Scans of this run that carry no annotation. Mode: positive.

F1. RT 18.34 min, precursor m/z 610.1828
| m/z | rel. int. |
|---|---|
| 149.0449 | 43 |
| 184.0732 | 40 |
| 221.0843 | 57 |
| 239.0948 | 28 |
| 281.0511 | 31 |
| 285.0099 | 100 |
| 299.0617 | 41 |
| 355.0699 | 89 |
| 400.9846 | 28 |
| 418.9953 | 17 |

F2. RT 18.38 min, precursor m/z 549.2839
| m/z | rel. int. |
|---|---|
| 435.3023 | 11 |
| 462.2405 | 10 |
| 486.3949 | 12 |
| 489.2265 | 18 |
| 491.1718 | 15 |
| 493.2250 | 25 |
| 504.4354 | 12 |
| 530.5763 | 22 |
| 531.4082 | 100 |
| 532.4099 | 34 |

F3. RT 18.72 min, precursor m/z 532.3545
| m/z | rel. int. |
|---|---|
| 391.2803 | 18 |
| 431.2134 | 21 |
| 487.2961 | 100 |
| 514.4148 | 5 |

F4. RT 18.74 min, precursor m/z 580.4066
| m/z | rel. int. |
|---|---|
| 184.0269 | 100 |
| 439.3276 | 34 |
| 517.4495 | 11 |
| 520.6503 | 5 |
| 521.4883 | 5 |
| 522.3896 | 51 |
| 524.3574 | 51 |
| 535.4111 | 63 |
| 562.4351 | 44 |
| 563.4322 | 7 |

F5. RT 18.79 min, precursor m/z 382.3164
| m/z | rel. int. |
|---|---|
| 103.0603 | 100 |
| 174.9955 | 62 |
| 319.0568 | 8 |
| 322.8788 | 5 |
| 323.9581 | 5 |
| 336.3474 | 5 |
| 337.2053 | 32 |
| 346.3537 | 6 |
| 364.2110 | 65 |
| 365.1919 | 21 |

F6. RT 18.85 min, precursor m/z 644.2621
| m/z | rel. int. |
|---|---|
| 226.0001 | 14 |
| 306.0640 | 4 |
| 504.3494 | 13 |
| 505.2278 | 5 |
| 581.5340 | 5 |
| 598.7706 | 4 |
| 600.4603 | 12 |
| 608.3640 | 4 |
| 626.2970 | 100 |
| 627.3870 | 19 |

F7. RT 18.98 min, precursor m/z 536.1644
| m/z | rel. int. |
|---|---|
| 149.0448 | 51 |
| 167.0551 | 11 |
| 221.0840 | 12 |
| 223.0632 | 11 |
| 281.0511 | 87 |
| 299.0616 | 100 |
| 341.0178 | 11 |
| 344.9761 | 17 |
| 359.0285 | 16 |
| 415.0365 | 62 |

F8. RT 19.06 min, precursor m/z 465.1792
| m/z | rel. int. |
|---|---|
| 112.9953 | 4 |
| 212.9683 | 24 |
| 258.9633 | 100 |
| 401.9289 | 3 |
| 405.2421 | 5 |
| 409.1149 | 31 |
| 420.2678 | 11 |
| 433.2279 | 4 |
| 447.3839 | 20 |
| 448.2098 | 6 |

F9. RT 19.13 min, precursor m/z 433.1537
| m/z | rel. int. |
|---|---|
| 215.1351 | 10 |
| 223.0609 | 7 |
| 244.9731 | 10 |
| 271.2043 | 15 |
| 279.1178 | 33 |
| 321.0192 | 45 |
| 322.9014 | 11 |
| 335.1903 | 100 |
| 377.1158 | 99 |
| 415.2743 | 6 |

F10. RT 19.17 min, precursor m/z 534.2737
| m/z | rel. int. |
|---|---|
| 433.1203 | 100 |
| 433.7318 | 4 |
| 478.1674 | 47 |
| 489.0345 | 23 |

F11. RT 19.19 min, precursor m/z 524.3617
| m/z | rel. int. |
|---|---|
| 104.1070 | 43 |
| 105.1104 | 14 |
| 167.9796 | 12 |
| 184.0732 | 100 |
| 185.0768 | 32 |
| 186.0776 | 20 |
| 463.2190 | 51 |
| 479.1656 | 6 |
| 506.3502 | 7 |
| 524.3615 | 16 |

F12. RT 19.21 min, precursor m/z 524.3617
| m/z | rel. int. |
|---|---|
| 184.0297 | 24 |
| 185.0562 | 6 |
| 186.0230 | 5 |
| 339.2967 | 5 |
| 461.3074 | 5 |
| 463.2443 | 36 |
| 464.3540 | 6 |
| 479.3007 | 11 |
| 505.4300 | 28 |
| 506.4043 | 100 |

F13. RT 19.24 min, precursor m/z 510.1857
| m/z | rel. int. |
|---|---|
| 148.9515 | 6 |
| 183.9809 | 9 |
| 224.9707 | 6 |
| 299.0296 | 10 |
| 371.1212 | 5 |
| 373.0876 | 24 |
| 447.1095 | 54 |
| 463.9825 | 11 |
| 465.0914 | 100 |
| 492.3768 | 16 |

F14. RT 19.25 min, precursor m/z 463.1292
| m/z | rel. int. |
|---|---|
| 193.0709 | 7 |
| 308.3439 | 6 |
| 403.4587 | 7 |
| 405.2407 | 6 |
| 418.3009 | 7 |
| 419.1880 | 8 |
| 420.2280 | 14 |
| 444.3745 | 18 |
| 445.3698 | 44 |
| 446.1465 | 100 |

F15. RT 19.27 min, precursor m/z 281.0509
| m/z | rel. int. |
|---|---|
| 123.1030 | 4 |
| 207.1339 | 6 |
| 221.1384 | 5 |
| 223.0838 | 6 |
| 235.0068 | 11 |
| 239.2187 | 6 |
| 245.1891 | 24 |
| 246.1985 | 15 |
| 263.1596 | 100 |
| 264.1908 | 32 |

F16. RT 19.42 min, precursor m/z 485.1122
| m/z | rel. int. |
|---|---|
| 403.2010 | 13 |
| 421.3404 | 26 |
| 422.3209 | 41 |
| 425.1815 | 27 |
| 439.3452 | 17 |
| 440.3518 | 51 |
| 442.3839 | 13 |
| 466.3011 | 31 |
| 467.2585 | 100 |
| 468.2607 | 29 |

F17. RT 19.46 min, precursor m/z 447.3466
| m/z | rel. int. |
|---|---|
| 85.0753 | 7 |
| 99.0992 | 7 |
| 141.0363 | 29 |
| 289.0663 | 42 |
| 307.1845 | 13 |
| 343.0898 | 3 |
| 402.2906 | 5 |
| 429.3440 | 10 |
| 430.1917 | 6 |
| 431.0797 | 100 |

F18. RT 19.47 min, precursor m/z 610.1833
| m/z | rel. int. |
|---|---|
| 149.0447 | 17 |
| 221.0839 | 26 |
| 239.0943 | 12 |
| 281.0508 | 13 |
| 285.0093 | 29 |
| 299.0615 | 20 |
| 355.0694 | 100 |
| 400.9839 | 12 |
| 415.0359 | 8 |
| 418.9946 | 6 |

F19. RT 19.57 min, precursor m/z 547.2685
| m/z | rel. int. |
|---|---|
| 293.1009 | 15 |
| 362.3396 | 17 |
| 442.3036 | 13 |
| 489.3055 | 16 |
| 491.1921 | 19 |
| 502.3863 | 20 |
| 504.5323 | 10 |
| 528.7300 | 38 |
| 529.3845 | 100 |
| 530.4501 | 45 |

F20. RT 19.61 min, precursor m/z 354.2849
| m/z | rel. int. |
|---|---|
| 103.0004 | 100 |
| 175.0496 | 71 |
| 266.9358 | 11 |
| 309.2383 | 6 |
| 336.2666 | 10 |
| 337.1894 | 33 |

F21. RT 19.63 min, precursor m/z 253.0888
| m/z | rel. int. |
|---|---|
| 141.0194 | 8 |
| 169.0287 | 11 |
| 177.1208 | 5 |
| 193.0668 | 19 |
| 195.0344 | 40 |
| 197.1367 | 9 |
| 211.0226 | 66 |
| 217.1366 | 22 |
| 225.2597 | 9 |
| 235.1761 | 100 |

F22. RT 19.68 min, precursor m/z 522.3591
| m/z | rel. int. |
|---|---|
| 183.9832 | 25 |
| 364.2216 | 18 |
| 504.3563 | 100 |

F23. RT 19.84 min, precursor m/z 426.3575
| m/z | rel. int. |
|---|---|
| 265.2233 | 12 |
| 269.2136 | 8 |
| 283.1451 | 12 |
| 297.2985 | 10 |
| 311.2628 | 10 |
| 367.2743 | 52 |
| 381.3094 | 39 |
| 408.2865 | 10 |
| 409.3403 | 7 |
| 426.3594 | 100 |

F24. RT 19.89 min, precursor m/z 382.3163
| m/z | rel. int. |
|---|---|
| 103.0103 | 100 |
| 175.0132 | 55 |
| 294.0671 | 6 |
| 322.3910 | 6 |
| 324.0538 | 3 |
| 336.3186 | 5 |
| 337.1954 | 30 |
| 346.3616 | 5 |
| 364.2660 | 53 |
| 365.2737 | 15 |

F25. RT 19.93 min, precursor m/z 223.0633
| m/z | rel. int. |
|---|---|
| 135.0945 | 4 |
| 149.1238 | 5 |
| 153.1925 | 4 |
| 163.1353 | 4 |
| 177.0757 | 48 |
| 178.0383 | 7 |
| 195.1599 | 6 |
| 205.0862 | 51 |
| 206.9821 | 100 |
| 208.9815 | 9 |

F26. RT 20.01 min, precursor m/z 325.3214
| m/z | rel. int. |
|---|---|
| 95.0853 | 18 |
| 109.1014 | 19 |
| 121.1003 | 17 |
| 123.1169 | 31 |
| 147.1178 | 15 |
| 149.1315 | 19 |
| 184.0661 | 14 |
| 184.8901 | 15 |
| 307.2097 | 20 |
| 325.3182 | 100 |

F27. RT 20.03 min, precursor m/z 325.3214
| m/z | rel. int. |
|---|---|
| 123.1098 | 8 |
| 265.1027 | 20 |
| 267.1189 | 11 |
| 269.0492 | 8 |
| 279.2874 | 8 |
| 280.2144 | 24 |
| 283.1319 | 12 |
| 289.1439 | 18 |
| 307.1642 | 100 |
| 308.2697 | 8 |

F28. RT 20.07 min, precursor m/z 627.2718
| m/z | rel. int. |
|---|---|
| 269.2126 | 6 |
| 341.3062 | 100 |
| 395.3000 | 5 |
| 442.4177 | 4 |
| 465.2623 | 18 |
| 564.1575 | 10 |
| 569.3412 | 5 |
| 581.5164 | 4 |
| 582.6239 | 4 |
| 609.1154 | 15 |

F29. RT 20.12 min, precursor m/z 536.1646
| m/z | rel. int. |
|---|---|
| 149.0448 | 60 |
| 167.0553 | 12 |
| 173.0806 | 34 |
| 184.0732 | 17 |
| 221.0840 | 14 |
| 281.0511 | 87 |
| 299.0616 | 100 |
| 344.9760 | 22 |
| 359.0282 | 15 |
| 415.0364 | 51 |

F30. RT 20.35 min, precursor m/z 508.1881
| m/z | rel. int. |
|---|---|
| 223.0069 | 14 |
| 297.0609 | 16 |
| 367.2518 | 23 |
| 371.1740 | 15 |
| 421.3116 | 17 |
| 445.1762 | 72 |
| 462.5295 | 24 |
| 463.2244 | 100 |
| 490.3857 | 45 |
| 491.3336 | 11 |

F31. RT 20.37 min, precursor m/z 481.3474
| m/z | rel. int. |
|---|---|
| 104.1164 | 9 |
| 240.0692 | 8 |
| 340.2237 | 23 |
| 418.1835 | 13 |
| 421.1490 | 74 |
| 423.3105 | 8 |
| 425.1586 | 16 |
| 436.3871 | 22 |
| 463.3014 | 100 |
| 464.1624 | 9 |

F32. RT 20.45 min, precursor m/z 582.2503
| m/z | rel. int. |
|---|---|
| 244.9975 | 6 |
| 321.0289 | 14 |
| 377.0916 | 62 |
| 433.1539 | 100 |

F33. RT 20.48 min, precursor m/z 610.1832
| m/z | rel. int. |
|---|---|
| 149.0448 | 48 |
| 221.0841 | 58 |
| 239.0948 | 25 |
| 266.9988 | 18 |
| 281.0509 | 32 |
| 285.0096 | 100 |
| 299.0616 | 39 |
| 355.0696 | 89 |
| 400.9846 | 24 |
| 418.9947 | 15 |

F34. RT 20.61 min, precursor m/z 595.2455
| m/z | rel. int. |
|---|---|
| 454.4869 | 37 |
| 488.1149 | 36 |
| 535.3165 | 43 |
| 537.3873 | 35 |
| 550.4373 | 43 |
| 559.2513 | 54 |
| 563.3373 | 35 |
| 576.8310 | 69 |
| 577.5018 | 98 |
| 586.4440 | 100 |

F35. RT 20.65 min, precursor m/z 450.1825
| m/z | rel. int. |
|---|---|
| 127.0659 | 7 |
| 307.2691 | 6 |
| 372.2110 | 7 |
| 373.0806 | 100 |
| 374.0115 | 6 |
| 387.2980 | 5 |
| 404.1107 | 4 |
| 405.1755 | 91 |
| 432.1091 | 23 |
| 433.2774 | 9 |

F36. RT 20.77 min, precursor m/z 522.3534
| m/z | rel. int. |
|---|---|
| 184.0067 | 27 |
| 364.2547 | 19 |
| 459.3491 | 5 |
| 477.1235 | 8 |
| 504.3465 | 100 |
| 505.3189 | 6 |

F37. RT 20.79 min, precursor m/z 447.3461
| m/z | rel. int. |
|---|---|
| 85.1036 | 13 |
| 99.0605 | 11 |
| 141.1184 | 54 |
| 289.0724 | 100 |
| 307.1691 | 32 |
| 384.3226 | 6 |
| 391.1987 | 7 |
| 429.2837 | 24 |
| 430.3040 | 9 |
| 431.0952 | 69 |

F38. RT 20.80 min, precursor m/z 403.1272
| m/z | rel. int. |
|---|---|
| 267.2679 | 4 |
| 283.2632 | 100 |
| 284.2662 | 38 |
| 343.1951 | 5 |

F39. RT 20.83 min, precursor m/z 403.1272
| m/z | rel. int. |
|---|---|
| 202.1946 | 5 |
| 235.2180 | 4 |
| 283.2283 | 100 |
| 284.2849 | 33 |
| 329.1944 | 19 |
| 340.1399 | 6 |
| 343.2967 | 17 |
| 358.2948 | 12 |
| 367.4513 | 4 |
| 385.3986 | 26 |

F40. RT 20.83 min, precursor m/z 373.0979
| m/z | rel. int. |
|---|---|
| 268.9959 | 4 |
| 283.2630 | 100 |
| 284.2663 | 25 |
| 285.0095 | 5 |
| 286.0096 | 3 |
| 287.0062 | 19 |
| 357.0672 | 16 |

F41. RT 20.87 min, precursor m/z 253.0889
| m/z | rel. int. |
|---|---|
| 139.0930 | 7 |
| 169.1134 | 11 |
| 175.0211 | 6 |
| 193.1242 | 10 |
| 195.0440 | 35 |
| 197.1668 | 10 |
| 207.1638 | 12 |
| 211.0495 | 57 |
| 217.1979 | 11 |
| 235.1923 | 100 |

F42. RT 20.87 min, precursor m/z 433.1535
| m/z | rel. int. |
|---|---|
| 98.9843 | 100 |
| 147.1169 | 8 |
| 154.1227 | 3 |
| 171.1494 | 4 |
| 208.9529 | 15 |
| 210.9501 | 16 |
| 244.9976 | 39 |
| 321.0284 | 6 |
| 377.0919 | 9 |
| 433.1536 | 70 |

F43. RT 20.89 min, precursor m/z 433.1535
| m/z | rel. int. |
|---|---|
| 127.0909 | 10 |
| 211.0099 | 11 |
| 245.0205 | 11 |
| 289.2298 | 10 |
| 320.9262 | 87 |
| 322.9513 | 59 |
| 377.0872 | 100 |
| 388.3303 | 10 |
| 415.2102 | 50 |
| 416.3919 | 12 |

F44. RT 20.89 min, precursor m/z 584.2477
| m/z | rel. int. |
|---|---|
| 100.1120 | 5 |
| 133.0858 | 25 |
| 147.0202 | 13 |
| 147.1166 | 4 |
| 244.9973 | 36 |
| 321.0286 | 42 |
| 377.0913 | 71 |
| 433.1535 | 100 |
| 434.1561 | 5 |
| 435.1592 | 8 |

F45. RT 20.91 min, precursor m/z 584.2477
| m/z | rel. int. |
|---|---|
| 371.2073 | 14 |
| 433.2085 | 100 |
| 434.1413 | 8 |
| 435.1642 | 10 |
| 443.4426 | 4 |
| 521.3383 | 6 |
| 539.3185 | 32 |
| 566.4797 | 8 |
| 567.4914 | 51 |

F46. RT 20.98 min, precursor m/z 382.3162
| m/z | rel. int. |
|---|---|
| 103.0754 | 100 |
| 109.1005 | 5 |
| 119.0696 | 4 |
| 180.8022 | 4 |
| 208.9220 | 4 |
| 210.9840 | 4 |
| 382.3157 | 14 |

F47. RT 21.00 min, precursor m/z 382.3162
| m/z | rel. int. |
|---|---|
| 103.0471 | 100 |
| 175.0980 | 58 |
| 319.2639 | 5 |
| 322.0677 | 6 |
| 324.1800 | 4 |
| 337.1629 | 31 |
| 338.0729 | 4 |
| 364.2893 | 30 |
| 365.2160 | 7 |

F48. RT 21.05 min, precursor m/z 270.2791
| m/z | rel. int. |
|---|---|
| 158.1174 | 100 |
| 172.1084 | 5 |
| 195.1525 | 5 |
| 217.2229 | 3 |
| 234.2581 | 5 |
| 235.2671 | 4 |
| 242.2784 | 4 |
| 252.1653 | 52 |
| 253.2104 | 33 |

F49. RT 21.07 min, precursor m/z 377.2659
| m/z | rel. int. |
|---|---|
| 195.1326 | 44 |
| 247.1494 | 24 |
| 316.9722 | 17 |
| 321.0779 | 31 |
| 332.1867 | 17 |
| 335.1606 | 17 |
| 341.1353 | 21 |
| 345.2773 | 15 |
| 359.2987 | 100 |
| 360.2191 | 42 |

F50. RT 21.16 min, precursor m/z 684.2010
| m/z | rel. int. |
|---|---|
| 149.0449 | 25 |
| 221.0841 | 33 |
| 225.0427 | 29 |
| 239.0947 | 18 |
| 285.0094 | 20 |
| 341.0179 | 64 |
| 355.0694 | 57 |
| 359.0283 | 100 |
| 429.0880 | 36 |
| 583.2499 | 19 |

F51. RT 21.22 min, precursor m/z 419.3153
| m/z | rel. int. |
|---|---|
| 127.0203 | 68 |
| 149.0252 | 16 |
| 265.3324 | 14 |
| 266.2455 | 41 |
| 275.2360 | 73 |
| 293.1182 | 49 |
| 359.1261 | 100 |
| 363.0611 | 14 |
| 374.2237 | 14 |
| 401.2381 | 68 |

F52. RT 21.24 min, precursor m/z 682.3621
| m/z | rel. int. |
|---|---|
| 393.0867 | 4 |
| 525.1788 | 18 |
| 581.2423 | 100 |
| 637.3047 | 44 |

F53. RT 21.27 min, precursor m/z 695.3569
| m/z | rel. int. |
|---|---|
| 184.0421 | 29 |
| 510.4389 | 22 |
| 552.6057 | 26 |
| 610.3448 | 84 |
| 621.4589 | 28 |
| 635.3207 | 46 |
| 637.4627 | 31 |
| 676.6613 | 54 |
| 677.5675 | 100 |
| 678.4041 | 32 |

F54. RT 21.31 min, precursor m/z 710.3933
| m/z | rel. int. |
|---|---|
| 451.1054 | 28 |
| 525.4342 | 39 |
| 590.5111 | 32 |
| 637.4172 | 67 |
| 647.5698 | 66 |
| 652.4194 | 36 |
| 665.4785 | 48 |
| 674.4609 | 25 |
| 692.5006 | 100 |
| 693.4948 | 32 |

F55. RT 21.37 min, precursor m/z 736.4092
| m/z | rel. int. |
|---|---|
| 183.9758 | 82 |
| 184.9314 | 17 |
| 551.6395 | 33 |
| 637.3949 | 38 |
| 655.6307 | 5 |
| 691.4788 | 6 |
| 692.5133 | 5 |
| 717.7640 | 6 |
| 718.9919 | 100 |
| 736.4011 | 40 |

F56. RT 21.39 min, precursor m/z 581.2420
| m/z | rel. int. |
|---|---|
| 147.1173 | 2 |
| 239.0476 | 3 |
| 337.0250 | 12 |
| 393.0877 | 26 |
| 394.0912 | 3 |
| 469.1190 | 12 |
| 470.1223 | 2 |
| 525.1814 | 69 |
| 526.1852 | 17 |
| 581.2442 | 100 |

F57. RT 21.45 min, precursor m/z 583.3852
| m/z | rel. int. |
|---|---|
| 219.1741 | 79 |
| 337.0234 | 19 |
| 338.0270 | 24 |
| 339.0285 | 21 |
| 394.0898 | 30 |
| 395.0914 | 31 |
| 470.1202 | 13 |
| 471.1228 | 25 |
| 526.1827 | 24 |
| 527.1853 | 100 |

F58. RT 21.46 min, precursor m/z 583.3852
| m/z | rel. int. |
|---|---|
| 219.1388 | 84 |
| 526.2840 | 31 |
| 527.2064 | 100 |
| 527.8911 | 5 |

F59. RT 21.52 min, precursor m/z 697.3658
| m/z | rel. int. |
|---|---|
| 512.4644 | 4 |
| 599.5495 | 9 |
| 637.3156 | 100 |
| 638.4078 | 10 |
| 639.5118 | 3 |
| 641.3375 | 4 |
| 659.3094 | 3 |
| 679.2868 | 6 |

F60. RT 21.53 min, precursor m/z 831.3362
| m/z | rel. int. |
|---|---|
| 116.9678 | 34 |
| 184.0730 | 58 |
| 185.0770 | 8 |
| 195.0357 | 100 |
| 488.0560 | 5 |
| 509.1237 | 5 |
| 581.2244 | 8 |
| 637.2957 | 7 |
| 659.2852 | 5 |
| 747.2424 | 5 |

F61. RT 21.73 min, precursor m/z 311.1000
| m/z | rel. int. |
|---|---|
| 123.0515 | 10 |
| 137.1308 | 15 |
| 151.0807 | 21 |
| 165.1639 | 16 |
| 207.0487 | 42 |
| 223.0164 | 62 |
| 275.2509 | 33 |
| 279.2857 | 12 |
| 293.2401 | 100 |
| 294.1011 | 15 |

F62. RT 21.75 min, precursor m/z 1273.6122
| m/z | rel. int. |
|---|---|
| 525.2549 | 10 |
| 581.3173 | 38 |
| 637.3624 | 100 |

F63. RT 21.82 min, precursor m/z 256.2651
| m/z | rel. int. |
|---|---|
| 157.1074 | 9 |
| 196.1569 | 19 |
| 197.7809 | 8 |
| 199.8981 | 9 |
| 210.0923 | 11 |
| 215.1714 | 11 |
| 220.1660 | 18 |
| 221.1263 | 16 |
| 238.1224 | 100 |
| 239.1996 | 44 |

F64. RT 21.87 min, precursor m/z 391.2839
| m/z | rel. int. |
|---|---|
| 113.0932 | 32 |
| 148.9922 | 100 |
| 166.9544 | 19 |
| 251.0440 | 23 |
| 260.9625 | 18 |
| 279.1423 | 91 |
| 279.7805 | 5 |
| 373.2670 | 10 |

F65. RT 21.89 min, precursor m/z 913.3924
| m/z | rel. int. |
|---|---|
| 653.9055 | 20 |
| 659.3328 | 20 |
| 660.6821 | 18 |
| 728.7325 | 23 |
| 853.1439 | 27 |
| 857.4448 | 25 |
| 877.4666 | 21 |
| 882.4738 | 21 |
| 895.3829 | 100 |
| 897.1113 | 20 |

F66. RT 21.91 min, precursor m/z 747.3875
| m/z | rel. int. |
|---|---|
| 184.1625 | 18 |
| 463.4561 | 23 |
| 606.7753 | 38 |
| 649.7416 | 67 |
| 684.4828 | 30 |
| 687.5044 | 39 |
| 691.4126 | 29 |
| 711.5845 | 23 |
| 729.8546 | 100 |
| 730.6934 | 20 |

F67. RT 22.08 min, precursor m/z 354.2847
| m/z | rel. int. |
|---|---|
| 103.0441 | 100 |
| 175.0674 | 72 |
| 267.0132 | 6 |
| 309.2137 | 6 |
| 319.3849 | 4 |
| 336.3295 | 13 |
| 337.2402 | 49 |

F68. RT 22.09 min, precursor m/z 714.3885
| m/z | rel. int. |
|---|---|
| 181.0259 | 4 |
| 283.1093 | 4 |
| 313.1200 | 11 |
| 369.1829 | 54 |
| 557.2062 | 30 |
| 613.2687 | 100 |
| 669.3314 | 94 |

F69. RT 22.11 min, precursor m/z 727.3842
| m/z | rel. int. |
|---|---|
| 205.2044 | 6 |
| 219.1721 | 12 |
| 313.1227 | 7 |
| 369.1844 | 34 |
| 492.6922 | 5 |
| 557.2115 | 12 |
| 613.2681 | 77 |
| 668.5070 | 7 |
| 669.3306 | 100 |
| 717.2805 | 6 |

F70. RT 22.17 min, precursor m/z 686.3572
| m/z | rel. int. |
|---|---|
| 149.0450 | 34 |
| 184.0730 | 100 |
| 221.0845 | 21 |
| 225.0427 | 25 |
| 285.0086 | 17 |
| 341.0170 | 20 |
| 343.0168 | 15 |
| 359.0280 | 30 |
| 360.0290 | 16 |
| 361.0251 | 45 |

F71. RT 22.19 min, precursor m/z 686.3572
| m/z | rel. int. |
|---|---|
| 341.0166 | 15 |
| 343.0322 | 15 |
| 355.0076 | 14 |
| 357.1384 | 18 |
| 429.0587 | 39 |
| 430.0657 | 40 |
| 431.0791 | 100 |
| 546.4001 | 23 |
| 668.4101 | 22 |
| 669.3994 | 84 |

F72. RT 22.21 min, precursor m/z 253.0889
| m/z | rel. int. |
|---|---|
| 123.0994 | 6 |
| 141.0580 | 6 |
| 169.0081 | 5 |
| 192.9762 | 14 |
| 195.0816 | 32 |
| 197.1651 | 5 |
| 207.2373 | 11 |
| 211.0490 | 71 |
| 217.1354 | 24 |
| 235.1559 | 100 |

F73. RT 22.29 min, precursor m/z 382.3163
| m/z | rel. int. |
|---|---|
| 103.0811 | 100 |
| 175.0885 | 57 |
| 290.3469 | 5 |
| 326.3059 | 4 |
| 337.2589 | 29 |
| 338.2890 | 5 |
| 346.3042 | 4 |
| 347.3683 | 4 |
| 364.3275 | 45 |
| 365.4263 | 14 |

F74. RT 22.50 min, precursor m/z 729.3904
| m/z | rel. int. |
|---|---|
| 511.3570 | 7 |
| 546.4810 | 12 |
| 547.5347 | 15 |
| 613.1861 | 7 |
| 631.6960 | 10 |
| 653.3445 | 22 |
| 670.5710 | 20 |
| 671.4954 | 100 |
| 711.5944 | 22 |
| 712.5886 | 7 |

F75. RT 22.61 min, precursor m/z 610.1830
| m/z | rel. int. |
|---|---|
| 149.0447 | 42 |
| 184.0731 | 68 |
| 221.0841 | 52 |
| 239.0946 | 25 |
| 266.9985 | 19 |
| 281.0508 | 33 |
| 285.0096 | 100 |
| 299.0616 | 40 |
| 355.0696 | 91 |
| 400.9844 | 28 |

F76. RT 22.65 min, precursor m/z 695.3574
| m/z | rel. int. |
|---|---|
| 509.4039 | 26 |
| 510.4966 | 54 |
| 552.5368 | 30 |
| 594.4922 | 29 |
| 597.5090 | 41 |
| 637.2512 | 26 |
| 650.6202 | 39 |
| 676.5303 | 35 |
| 677.5274 | 100 |
| 678.6689 | 32 |

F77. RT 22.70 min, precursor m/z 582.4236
| m/z | rel. int. |
|---|---|
| 104.1073 | 5 |
| 283.9954 | 6 |
| 337.0233 | 33 |
| 338.0260 | 14 |
| 393.0851 | 26 |
| 394.0885 | 33 |
| 469.1135 | 9 |
| 470.1192 | 21 |
| 525.1790 | 13 |
| 526.1822 | 100 |

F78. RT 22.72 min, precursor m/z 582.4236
| m/z | rel. int. |
|---|---|
| 441.4527 | 12 |
| 501.4072 | 5 |
| 519.4533 | 14 |
| 523.3979 | 4 |
| 524.4015 | 54 |
| 525.2684 | 15 |
| 526.2183 | 100 |
| 527.3083 | 14 |
| 537.5301 | 16 |
| 564.3750 | 24 |

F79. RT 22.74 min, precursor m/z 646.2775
| m/z | rel. int. |
|---|---|
| 226.0096 | 92 |
| 306.0755 | 20 |
| 346.0842 | 10 |
| 505.5063 | 23 |
| 506.4324 | 86 |
| 507.3841 | 13 |
| 544.4312 | 10 |
| 602.4939 | 37 |
| 628.3114 | 100 |
| 629.2707 | 32 |

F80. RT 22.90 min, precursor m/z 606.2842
| m/z | rel. int. |
|---|---|
| 265.2304 | 10 |
| 267.3231 | 6 |
| 321.9314 | 46 |
| 364.2385 | 13 |
| 516.3839 | 14 |
| 545.1302 | 5 |
| 546.3864 | 27 |
| 548.3721 | 6 |
| 587.3900 | 5 |
| 588.3052 | 100 |

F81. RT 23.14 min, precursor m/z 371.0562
| m/z | rel. int. |
|---|---|
| 128.9351 | 12 |
| 146.9888 | 9 |
| 195.0515 | 22 |
| 241.1783 | 15 |
| 259.1049 | 34 |
| 294.9229 | 10 |
| 311.0830 | 13 |
| 328.9602 | 100 |
| 353.2140 | 22 |
| 355.0474 | 30 |

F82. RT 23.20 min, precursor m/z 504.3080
| m/z | rel. int. |
|---|---|
| 443.2678 | 100 |
| 444.2067 | 6 |
| 459.2769 | 5 |
| 461.3018 | 92 |
| 462.2409 | 4 |
| 486.3055 | 20 |
| 487.3321 | 7 |

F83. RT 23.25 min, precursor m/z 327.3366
| m/z | rel. int. |
|---|---|
| 98.9842 | 100 |
| 109.1009 | 4 |
| 153.0696 | 3 |
| 174.9921 | 19 |
| 233.0354 | 5 |
| 251.0477 | 3 |

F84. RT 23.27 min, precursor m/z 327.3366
| m/z | rel. int. |
|---|---|
| 175.0290 | 9 |
| 251.0145 | 100 |
| 252.1090 | 5 |
| 253.2574 | 4 |
| 267.2028 | 6 |
| 282.2186 | 3 |
| 285.0158 | 3 |
| 285.9268 | 3 |
| 309.3240 | 22 |
| 310.3609 | 5 |

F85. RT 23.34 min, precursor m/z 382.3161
| m/z | rel. int. |
|---|---|
| 103.0754 | 100 |
| 147.0093 | 3 |
| 222.1458 | 5 |
| 272.2697 | 5 |
| 304.3695 | 4 |
| 330.0026 | 4 |
| 364.3291 | 9 |
| 382.3106 | 46 |

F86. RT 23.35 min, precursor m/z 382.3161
| m/z | rel. int. |
|---|---|
| 103.0591 | 100 |
| 175.0497 | 47 |
| 283.2958 | 4 |
| 337.3066 | 30 |
| 340.2464 | 4 |
| 346.2773 | 4 |
| 347.3263 | 5 |
| 352.6957 | 4 |
| 364.2349 | 45 |
| 365.2002 | 20 |

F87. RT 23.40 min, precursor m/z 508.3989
| m/z | rel. int. |
|---|---|
| 307.1212 | 23 |
| 367.2710 | 15 |
| 445.2935 | 100 |
| 463.2753 | 31 |
| 490.3366 | 21 |

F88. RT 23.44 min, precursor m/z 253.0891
| m/z | rel. int. |
|---|---|
| 165.1567 | 5 |
| 169.0231 | 8 |
| 193.0431 | 8 |
| 195.0706 | 39 |
| 197.1364 | 15 |
| 207.0096 | 11 |
| 210.9368 | 65 |
| 217.0984 | 17 |
| 235.1345 | 100 |
| 236.1086 | 8 |

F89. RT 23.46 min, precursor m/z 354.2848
| m/z | rel. int. |
|---|---|
| 103.0476 | 100 |
| 175.0155 | 67 |
| 309.2622 | 5 |
| 336.3062 | 11 |
| 337.2252 | 33 |

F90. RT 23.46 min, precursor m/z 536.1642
| m/z | rel. int. |
|---|---|
| 149.0448 | 71 |
| 167.0553 | 15 |
| 221.0842 | 13 |
| 225.0428 | 9 |
| 281.0511 | 80 |
| 299.0618 | 100 |
| 341.0181 | 9 |
| 344.9763 | 34 |
| 359.0283 | 13 |
| 415.0367 | 19 |

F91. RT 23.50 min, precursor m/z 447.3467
| m/z | rel. int. |
|---|---|
| 85.0968 | 17 |
| 99.0945 | 15 |
| 141.0144 | 71 |
| 289.0665 | 100 |
| 307.1093 | 38 |
| 387.1553 | 16 |
| 402.3435 | 5 |
| 429.2376 | 33 |
| 430.2752 | 8 |
| 431.0527 | 52 |

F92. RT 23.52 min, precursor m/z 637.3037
| m/z | rel. int. |
|---|---|
| 184.0730 | 5 |
| 337.0231 | 8 |
| 393.0862 | 16 |
| 469.1171 | 5 |
| 525.1790 | 43 |
| 581.2420 | 100 |
| 637.3047 | 11 |

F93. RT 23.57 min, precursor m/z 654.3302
| m/z | rel. int. |
|---|---|
| 341.3161 | 6 |
| 469.4044 | 8 |
| 573.4791 | 10 |
| 591.6030 | 12 |
| 594.5388 | 6 |
| 598.3733 | 16 |
| 609.4443 | 11 |
| 619.3981 | 6 |
| 636.4124 | 29 |
| 637.3608 | 100 |

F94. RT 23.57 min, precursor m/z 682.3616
| m/z | rel. int. |
|---|---|
| 100.1117 | 4 |
| 184.0730 | 6 |
| 525.1793 | 18 |
| 581.2421 | 100 |
| 619.2866 | 4 |
| 637.3041 | 47 |

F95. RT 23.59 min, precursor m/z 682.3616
| m/z | rel. int. |
|---|---|
| 497.4417 | 10 |
| 546.4153 | 4 |
| 601.4796 | 3 |
| 619.3954 | 12 |
| 637.3365 | 100 |
| 664.5327 | 7 |

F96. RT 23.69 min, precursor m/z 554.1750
| m/z | rel. int. |
|---|---|
| 327.2231 | 4 |
| 371.1508 | 20 |
| 473.3891 | 7 |
| 491.5152 | 21 |
| 496.4048 | 7 |
| 508.4412 | 11 |
| 509.4181 | 26 |
| 535.5968 | 11 |
| 536.4016 | 18 |
| 537.4497 | 100 |

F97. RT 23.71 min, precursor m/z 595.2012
| m/z | rel. int. |
|---|---|
| 454.4518 | 20 |
| 488.1350 | 23 |
| 531.4875 | 24 |
| 535.3428 | 62 |
| 537.4329 | 38 |
| 549.3197 | 20 |
| 559.3215 | 30 |
| 576.6880 | 29 |
| 577.4906 | 100 |
| 578.3771 | 32 |

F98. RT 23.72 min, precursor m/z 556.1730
| m/z | rel. int. |
|---|---|
| 311.2990 | 27 |
| 313.1854 | 28 |
| 373.0120 | 26 |
| 475.4292 | 46 |
| 493.3613 | 65 |
| 510.4604 | 33 |
| 511.3701 | 26 |
| 537.7089 | 23 |
| 538.5417 | 100 |
| 539.4006 | 59 |

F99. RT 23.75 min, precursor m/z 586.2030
| m/z | rel. int. |
|---|---|
| 225.0280 | 4 |
| 357.0412 | 5 |
| 371.1121 | 11 |
| 372.1210 | 17 |
| 373.0540 | 100 |
| 374.0648 | 48 |
| 375.0637 | 90 |
| 522.3080 | 5 |
| 523.1561 | 32 |
| 568.3752 | 6 |

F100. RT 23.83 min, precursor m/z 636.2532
| m/z | rel. int. |
|---|---|
| 100.1121 | 100 |
| 165.0312 | 10 |
| 184.0730 | 32 |
| 297.1258 | 3 |
| 309.2800 | 5 |
| 353.1863 | 11 |
| 371.2657 | 5 |

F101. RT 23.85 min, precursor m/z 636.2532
| m/z | rel. int. |
|---|---|
| 184.0542 | 15 |
| 309.3033 | 26 |
| 353.2551 | 15 |
| 371.0710 | 32 |
| 524.3636 | 18 |
| 579.3104 | 12 |
| 591.4567 | 100 |
| 617.5909 | 23 |
| 618.5095 | 34 |
| 619.4868 | 9 |

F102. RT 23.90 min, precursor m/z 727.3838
| m/z | rel. int. |
|---|---|
| 362.1674 | 26 |
| 472.0165 | 15 |
| 607.6802 | 17 |
| 629.5556 | 100 |
| 653.4863 | 15 |
| 667.4646 | 37 |
| 668.4945 | 27 |
| 669.5493 | 73 |
| 709.4756 | 83 |
| 710.3711 | 20 |

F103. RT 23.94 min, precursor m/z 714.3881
| m/z | rel. int. |
|---|---|
| 181.0258 | 5 |
| 184.0732 | 5 |
| 245.0938 | 4 |
| 283.1096 | 7 |
| 313.1200 | 19 |
| 369.1827 | 59 |
| 557.2060 | 44 |
| 613.2686 | 100 |
| 669.3312 | 63 |

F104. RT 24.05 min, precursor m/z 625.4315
| m/z | rel. int. |
|---|---|
| 219.1636 | 100 |
| 339.3626 | 31 |
| 440.4657 | 46 |
| 561.8364 | 22 |
| 562.5629 | 26 |
| 567.5784 | 29 |
| 579.5437 | 24 |
| 580.5723 | 36 |
| 607.4490 | 96 |
| 608.3855 | 22 |

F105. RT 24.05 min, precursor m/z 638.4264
| m/z | rel. int. |
|---|---|
| 100.1121 | 91 |
| 101.1155 | 15 |
| 184.0727 | 9 |
| 195.0369 | 8 |
| 301.2100 | 14 |
| 394.0901 | 10 |
| 526.1810 | 16 |
| 527.1852 | 33 |
| 582.2416 | 18 |
| 583.2480 | 100 |

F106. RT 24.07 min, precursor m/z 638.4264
| m/z | rel. int. |
|---|---|
| 563.4297 | 5 |
| 579.5370 | 7 |
| 581.4168 | 6 |
| 582.3382 | 23 |
| 583.2638 | 100 |
| 593.4467 | 9 |
| 594.5272 | 24 |
| 603.4126 | 5 |
| 621.5119 | 17 |
| 622.4648 | 6 |

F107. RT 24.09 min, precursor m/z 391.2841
| m/z | rel. int. |
|---|---|
| 113.0652 | 40 |
| 148.9553 | 100 |
| 167.0239 | 21 |
| 260.2350 | 3 |
| 261.0847 | 21 |
| 279.0945 | 94 |
| 373.3284 | 14 |
| 374.2503 | 4 |

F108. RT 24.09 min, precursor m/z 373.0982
| m/z | rel. int. |
|---|---|
| 116.9680 | 7 |
| 149.0447 | 8 |
| 268.9957 | 17 |
| 283.0479 | 7 |
| 283.2632 | 31 |
| 285.0092 | 24 |
| 286.0092 | 17 |
| 287.0064 | 100 |
| 301.0582 | 8 |
| 357.0674 | 18 |

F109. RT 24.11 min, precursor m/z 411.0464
| m/z | rel. int. |
|---|---|
| 217.0178 | 100 |
| 327.0776 | 4 |
| 369.1242 | 4 |

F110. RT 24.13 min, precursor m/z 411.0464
| m/z | rel. int. |
|---|---|
| 216.9714 | 100 |
| 369.1345 | 3 |
| 393.2126 | 7 |

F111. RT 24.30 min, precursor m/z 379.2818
| m/z | rel. int. |
|---|---|
| 305.2595 | 7 |
| 316.3077 | 6 |
| 319.0641 | 20 |
| 323.3257 | 8 |
| 334.3024 | 13 |
| 337.1522 | 7 |
| 338.1774 | 7 |
| 343.3143 | 21 |
| 361.2560 | 100 |
| 362.2838 | 17 |

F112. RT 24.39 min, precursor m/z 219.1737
| m/z | rel. int. |
|---|---|
| 125.0465 | 18 |
| 135.9904 | 20 |
| 145.1330 | 58 |
| 149.0655 | 36 |
| 159.0593 | 23 |
| 163.1666 | 72 |
| 178.0123 | 67 |
| 191.2151 | 24 |
| 201.1328 | 100 |
| 202.1234 | 61 |

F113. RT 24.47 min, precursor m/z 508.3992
| m/z | rel. int. |
|---|---|
| 289.2226 | 3 |
| 307.1358 | 40 |
| 367.3170 | 5 |
| 445.2950 | 100 |
| 463.2993 | 40 |
| 490.3698 | 11 |

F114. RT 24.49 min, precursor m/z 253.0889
| m/z | rel. int. |
|---|---|
| 165.1360 | 6 |
| 175.0692 | 6 |
| 179.1342 | 6 |
| 193.0965 | 19 |
| 194.9771 | 32 |
| 197.1897 | 13 |
| 207.2192 | 11 |
| 210.9482 | 54 |
| 217.0931 | 26 |
| 235.1320 | 100 |

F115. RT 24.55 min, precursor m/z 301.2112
| m/z | rel. int. |
|---|---|
| 189.1408 | 12 |
| 241.1939 | 23 |
| 255.2270 | 32 |
| 256.2201 | 59 |
| 257.0898 | 20 |
| 259.1063 | 13 |
| 259.9908 | 15 |
| 282.2999 | 19 |
| 283.2818 | 100 |
| 284.2759 | 47 |

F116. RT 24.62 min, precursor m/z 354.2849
| m/z | rel. int. |
|---|---|
| 103.0501 | 100 |
| 175.0550 | 68 |
| 266.9101 | 4 |
| 295.1677 | 7 |
| 309.1936 | 5 |
| 313.2221 | 6 |
| 336.4038 | 13 |
| 337.2396 | 34 |

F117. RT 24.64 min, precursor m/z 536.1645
| m/z | rel. int. |
|---|---|
| 149.0449 | 58 |
| 167.0554 | 11 |
| 221.0842 | 13 |
| 223.0635 | 11 |
| 281.0514 | 81 |
| 299.0620 | 100 |
| 341.0180 | 10 |
| 344.9763 | 25 |
| 359.0288 | 14 |
| 415.0370 | 44 |

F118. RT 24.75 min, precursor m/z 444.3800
| m/z | rel. int. |
|---|---|
| 321.3027 | 11 |
| 339.3159 | 13 |
| 363.2379 | 19 |
| 381.3040 | 72 |
| 384.3901 | 12 |
| 385.2811 | 14 |
| 399.3227 | 100 |
| 401.2735 | 11 |
| 426.2905 | 43 |
| 427.2394 | 44 |

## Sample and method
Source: Mus musculus
Acquired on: LTQ Orbitrap Velos Pro
Study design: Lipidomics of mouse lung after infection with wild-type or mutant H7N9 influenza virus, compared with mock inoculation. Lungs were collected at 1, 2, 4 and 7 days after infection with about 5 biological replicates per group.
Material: lung
Treatment: mock inoculation (PBS)
Time: 1 days
Method: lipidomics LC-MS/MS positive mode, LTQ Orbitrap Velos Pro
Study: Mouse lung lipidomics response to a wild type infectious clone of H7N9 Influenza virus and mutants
